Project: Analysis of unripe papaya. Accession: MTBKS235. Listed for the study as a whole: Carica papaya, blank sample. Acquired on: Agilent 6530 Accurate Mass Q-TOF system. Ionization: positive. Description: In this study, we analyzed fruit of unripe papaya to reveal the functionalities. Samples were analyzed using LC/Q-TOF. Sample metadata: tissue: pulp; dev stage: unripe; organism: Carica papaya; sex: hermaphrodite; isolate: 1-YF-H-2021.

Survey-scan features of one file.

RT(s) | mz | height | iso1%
2029 | 568.453 | 1.9e3 | -
2029 | 449.325 | 1.4e3 | -
2029 | 185.081 | 2.3e3 | -
2029 | 259.155 | 2.2e3 | -
2029 | 405.290 | 2.1e3 | -
2029 | 447.271 | 1.3e3 | -
2029 | 185.083 | 2.5e3 | -
2029 | 273.094 | 2.2e3 | -
2029 | 139.001 | 1.9e3 | -
2030 | 129.018 | 3.0e3 | -
2032 | 230.246 | 1.6e3 | -
2032 | 117.092 | 1.5e3 | -
2033 | 228.194 | 2.6e3 | -
2033 | 452.323 | 1.8e3 | -
2033 | 185.086 | 1.3e3 | -
2034 | 228.226 | 2.2e3 | -
2034 | 307.270 | 1.3e3 | -
2034 | 427.374 | 1.4e3 | -
2034 | 320.282 | 2.5e3 | -
2035 | 449.326 | 1.3e3 | 40
2036 | 320.286 | 2.5e3 | 26
2036 | 394.346 | 1.3e3 | -
2037 | 264.197 | 2.1e3 | -
2037 | 350.323 | 2.1e3 | -
2038 | 305.254 | 2.5e3 | -
2038 | 69.070 | 1.5e3 | -
2038 | 263.235 | 2.7e3 | -
2038 | 200.172 | 2.6e3 | -
2039 | 288.224 | 2.1e3 | -
2039 | 207.161 | 1.3e3 | -
2039 | 282.268 | 1.5e3 | -
2040 | 212.163 | 1.7e3 | -
2040 | 297.239 | 1.4e3 | -
2040 | 172.130 | 1.3e3 | -
2041 | 193.144 | 1.4e3 | -
2041 | 293.282 | 1.6e3 | -
2042 | 543.342 | 1.5e3 | -
2042 | 502.317 | 2.8e3 | 34
2042 | 300.289 | 1.5e3 | -
2043 | 516.331 | 1.3e3 | -
